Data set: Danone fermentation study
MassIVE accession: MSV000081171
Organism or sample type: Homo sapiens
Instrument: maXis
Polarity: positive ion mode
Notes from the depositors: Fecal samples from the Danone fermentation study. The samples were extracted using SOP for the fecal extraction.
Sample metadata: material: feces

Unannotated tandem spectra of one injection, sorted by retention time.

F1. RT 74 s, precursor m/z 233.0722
m/e	209.066	215.011	116.005	105.036	163.073	186.016	201.004	230.020	192.039	131.048	133.054	208.037	180.004	189.078	227.023
Relative intensity	100	69	67	62	60	60	60	57	55	52	50	50	45	45	38

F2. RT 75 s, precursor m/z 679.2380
m/e	365.136	337.102	366.141	338.110	337.052	243.097	341.211	303.928	339.108	339.793	610.645	221.082	365.975	368.136	644.737	650.471	294.940	367.136	499.288	579.993	338.053	544.125	582.093	173.922	290.110	485.855	490.968	637.545	420.094	627.472	312.135	285.062	331.055	378.123	500.912	526.511
Relative intensity	100	39	20	11	3	3	2	2	2	2	2	2	2	2	2	2	2	2	2	2	2	2	2	2	2	2	2	2	2	2	2	1	1	1	1	1

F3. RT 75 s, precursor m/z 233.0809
m/e	233.078	105.032	215.018	218.068	197.007	150.013	218.993	208.006	154.989	174.094	214.756	187.071	192.034	215.218	175.096	209.066	223.047	110.908
Relative intensity	100	12	6	4	3	3	3	3	3	3	3	3	3	2	2	2	2	2

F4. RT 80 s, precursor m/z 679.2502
m/e	365.135	337.104	366.141	338.106	367.140	372.397	501.034	488.085	178.048	368.149	556.410	94.947	163.974	337.983	365.068	492.551	662.913	369.054	471.060	622.855	640.941	245.024	456.937	556.926	349.104	370.137	421.892	649.740	174.015	338.076	485.035	514.577	283.056	479.000	485.940	540.022
Relative intensity	100	49	18	12	4	2	2	2	2	2	2	2	2	2	2	2	2	2	2	2	2	2	2	2	1	1	1	1	1	1	1	1	1	1	1	1

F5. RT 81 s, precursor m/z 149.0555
m/e	149.059	105.033	87.043	90.904	130.043	125.003	133.998	135.963
Relative intensity	100	19	2	2	2	2	1	1

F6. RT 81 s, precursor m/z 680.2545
m/e	365.135	337.104	366.136	338.111	366.090	139.038	339.112	381.122	637.565	407.063	273.068	322.827	449.099	504.686	478.732	255.046	434.198	367.787	338.811	366.045	367.086	197.012	295.955	610.723	643.022	447.824	458.156	388.007	491.674	343.966	371.211	367.148	500.960	195.039	295.047	370.794
Relative intensity	100	58	22	8	4	4	4	3	3	3	3	3	2	2	2	2	2	2	2	2	2	2	2	2	2	2	2	2	2	2	2	2	2	1	1	1

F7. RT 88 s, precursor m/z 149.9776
m/e	149.977	105.032	106.034	131.996	80.993	128.018	106.017	110.009	119.017	146.030
Relative intensity	100	79	12	7	7	7	6	6	6	5

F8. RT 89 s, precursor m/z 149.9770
m/e	149.977	105.034	132.004	147.070	144.013	116.011	146.031	128.043	132.101	89.054	106.033	77.038	123.052	128.018
Relative intensity	100	45	13	9	8	6	6	5	4	4	4	4	3	3

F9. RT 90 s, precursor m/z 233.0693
m/e	105.035	197.012	209.066	95.047	111.048	228.009	217.109	163.028	230.020	160.994	149.128	177.020	230.802	191.056	179.004	230.780	211.055
Relative intensity	100	52	40	35	29	26	25	24	23	19	17	16	16	15	14	14	13

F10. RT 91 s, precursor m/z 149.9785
m/e	105.034	149.975	86.016	89.050	104.015	95.041	108.912
Relative intensity	100	79	17	11	10	8	8

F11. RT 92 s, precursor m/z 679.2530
m/e	365.137	337.105	366.139	338.107	365.041	217.097	365.237	452.034	340.967	365.064	335.026	457.457	144.068	262.134	201.049	258.900	291.091	350.122	367.134	591.175	595.833	260.866	524.018	448.902	504.155	635.926	283.067	339.072	350.359	385.070	677.130	151.973	565.952	432.024	513.009	147.114
Relative intensity	100	41	25	14	4	3	3	3	3	3	3	3	3	3	2	2	2	2	2	2	2	2	2	2	2	2	2	2	2	2	2	2	2	2	2	2

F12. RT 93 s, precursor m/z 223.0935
m/e	223.096	179.037	203.040	206.048	195.035	221.078	198.018	97.968	160.992	207.102	141.955
Relative intensity	100	12	11	9	8	8	7	7	7	7	6

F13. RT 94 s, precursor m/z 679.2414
m/e	365.136	337.105	366.143	338.102	173.082	496.973	367.141	389.051	515.098	355.097	383.147	405.159	360.979	479.027	347.039	519.013	524.080	241.919	447.033	239.034	303.034	590.050	230.104	380.826	482.960	493.848	587.860	102.863	181.082	337.024	277.104	477.443	616.760	310.915	339.112	377.048
Relative intensity	100	67	27	12	4	4	3	3	3	3	3	3	3	3	3	3	3	3	3	2	2	2	2	2	2	2	2	2	2	2	2	2	2	2	2	2

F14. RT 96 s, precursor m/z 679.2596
m/e	365.136	337.102	366.140	338.110	366.070	262.934	321.362	358.957	367.146	209.011	324.059	432.054	467.018	475.086	289.067	200.833	570.890	378.003	439.065	367.117	511.466	222.106	328.043	546.129	215.058	299.959	376.048	471.123	492.929	433.932	616.875	337.680	365.071	369.111	510.120	585.086
Relative intensity	100	43	19	4	3	3	3	3	3	2	2	2	2	2	2	2	2	2	2	2	2	2	2	2	2	2	2	2	2	1	1	1	1	1	1	1

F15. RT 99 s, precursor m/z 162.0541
m/e	162.053	105.031	134.063	122.068	128.022	139.033	139.981	145.054	116.982	148.054	139.088
Relative intensity	100	32	13	12	11	11	9	9	8	6	5

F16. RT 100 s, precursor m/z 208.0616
m/e	162.054	190.052	163.059	176.980	144.045	134.061	105.034	204.127	116.056	167.082	188.925	106.037	151.073	144.022	165.995	147.115	197.008	131.071
Relative intensity	100	23	9	6	6	5	5	5	4	4	4	3	3	3	3	3	3	2

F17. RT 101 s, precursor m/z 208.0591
m/e	162.056	208.060	163.059	190.051	144.045	105.038	204.077	118.067	124.084	123.115	107.090	192.100	134.058	178.999	191.048	102.958	162.021
Relative intensity	100	22	21	21	19	10	8	7	6	6	6	6	5	5	5	4	4

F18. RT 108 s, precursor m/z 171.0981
m/e	171.100	142.059	78.996	109.024	161.047	86.018	97.966	150.015	162.035	83.083	108.051	127.062	111.008	121.029	141.067	111.081	84.948	153.084	129.976	97.064	130.979
Relative intensity	100	12	10	10	9	9	9	9	9	9	8	7	6	6	6	6	6	6	5	5	5

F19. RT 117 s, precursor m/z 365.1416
m/e	347.171	167.073	185.081	348.176	331.363	153.057	253.071	355.052	181.018	84.043	105.037	227.025	285.063	339.915	241.020	201.066	250.994	254.108	279.092	337.211	181.050	272.893	287.130	313.054	247.972	295.103	339.227	209.059	238.911	283.126	309.077	317.194	328.362	343.840	363.159
Relative intensity	100	23	23	22	21	19	18	18	17	16	16	16	16	16	14	13	13	13	13	13	12	12	12	12	11	11	11	11	11	11	10	10	10	10	10

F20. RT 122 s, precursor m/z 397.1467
m/e	397.148	150.060	167.071	317.062	249.050	234.096	337.110	336.168	255.093	351.037	154.088	395.144	263.121	307.043	312.179	346.029	193.068	235.093	249.879	352.132	233.120	311.043	341.959	197.013	199.087	219.017	371.073	385.033	277.041	312.940	321.284	325.032	268.073	304.115	347.125	187.085
Relative intensity	100	12	11	11	10	10	10	9	7	7	7	7	7	7	7	7	7	7	7	7	6	6	6	6	6	6	5	5	5	5	5	5	5	5	5	5

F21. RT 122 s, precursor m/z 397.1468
m/e	397.142	235.092	167.066	395.135	185.078	309.129	225.110	338.115	104.880	257.052	351.114	290.071	184.079	251.138	254.087	185.033	233.016	395.239	268.066	304.083	306.076	357.853	206.092	262.157	327.129	336.015	189.050	234.089	395.194	178.992	209.054	266.078	267.058	215.027	352.190	382.147
Relative intensity	100	10	10	10	8	7	5	5	5	5	5	5	5	5	5	5	4	4	4	4	4	4	4	4	4	4	4	4	4	4	4	4	4	3	3	3

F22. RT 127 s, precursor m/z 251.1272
m/e	251.124	132.063	100.074	117.003	230.047	229.790	162.006	165.090	219.134	110.097	173.202	201.001	232.920	137.060	229.072	197.107	236.043	83.082	189.022	244.915	174.988	177.003	188.144	213.045	215.023	226.934	136.111	235.179
Relative intensity	100	17	16	13	12	11	10	10	10	9	9	9	9	9	9	8	8	8	8	8	7	7	7	7	7	7	6	6

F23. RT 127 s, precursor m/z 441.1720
m/e	441.176	315.138	233.077	269.134	259.090	205.030	184.043	207.087	197.017	336.099	348.174	324.668	183.087	272.070	301.082	324.900	379.119	112.014	147.029	139.041	178.998	254.027	302.831	149.064	368.076	130.055	221.052	238.043	246.068	337.101	417.799	202.045	300.887	438.657	160.080	234.083
Relative intensity	100	17	9	9	7	7	6	6	5	5	5	5	5	5	5	5	5	5	5	4	4	4	4	4	4	4	4	4	4	4	4	4	4	4	4	4

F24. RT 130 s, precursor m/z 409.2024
m/e	409.204	391.197	392.198	365.160	407.027	229.136	355.750	365.128	197.010	375.095	362.759	407.144	127.032	196.078	180.918	276.059	289.909	251.128	283.051	321.211	356.103	372.047	406.691	130.088	181.122	308.030	363.145	407.260	209.073	264.099	341.664	248.156	285.076	179.005	305.105	386.169
Relative intensity	100	16	12	9	7	6	5	5	5	5	5	5	5	5	5	5	5	4	4	4	4	4	4	4	4	4	4	4	4	4	4	4	4	4	4	4

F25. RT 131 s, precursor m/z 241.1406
m/e	241.138	230.094	180.077	228.048	222.006	200.072	169.054	181.026	181.085	238.048	147.985	137.097	239.031	197.072	210.030	116.069
Relative intensity	100	12	11	11	11	10	9	9	8	8	8	7	7	7	7	6

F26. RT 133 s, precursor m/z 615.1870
m/e	337.104	338.107	301.073	301.040	302.077	481.116	309.112	299.147	451.041	321.080	451.204	595.217	108.047	222.917	303.042	363.039
Relative intensity	100	23	15	2	2	1	1	1	1	1	1	1	1	1	1	1

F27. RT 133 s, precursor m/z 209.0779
m/e	209.080	149.061	105.035	127.969	186.042	131.050	107.041	190.070	200.047	134.104	137.100	207.031	153.897	156.021	123.026	137.006
Relative intensity	100	21	15	11	10	10	8	8	7	7	7	7	7	7	6	6

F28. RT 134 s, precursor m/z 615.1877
m/e	337.105	338.109	301.072	339.108	302.076	527.133	343.138	149.060	209.842	428.118	503.720	417.076	502.113	277.326	371.068	308.031	338.179	136.930	407.123	547.595	383.173	396.028
Relative intensity	100	24	11	4	4	2	2	1	1	1	1	1	1	1	1	1	1	1	1	1	1	1

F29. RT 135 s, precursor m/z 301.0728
m/e	301.069	226.026	165.012	207.068	84.043	84.082	144.960	219.048	264.116	171.124	203.114	291.101	255.067	243.103	281.144	227.041	242.084	299.096	157.072	219.019	259.049	151.069	243.932	282.206	102.091	221.074	265.262	174.111	215.022	265.988	268.163	283.052	267.728	279.039	263.239	266.146
Relative intensity	100	18	12	10	10	10	10	10	9	9	9	9	9	8	8	8	8	8	8	7	7	7	7	7	7	7	7	6	6	6	6	6	6	6	6	6

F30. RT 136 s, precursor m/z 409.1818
m/e	409.186	407.192	302.168	99.033	203.053	171.073	163.075	132.101	216.038	336.119	131.076	222.093	318.087	369.128	183.067	389.154	297.088	385.114	248.126	315.068	334.104	336.189	184.078	340.208	342.117	362.097	371.211	393.208	119.062	291.005	305.168	333.098	357.142	381.077	391.198	225.093
Relative intensity	100	20	16	13	10	10	9	9	9	9	9	9	9	9	8	8	8	8	7	7	7	7	7	7	7	7	7	7	7	7	7	7	7	7	7	6
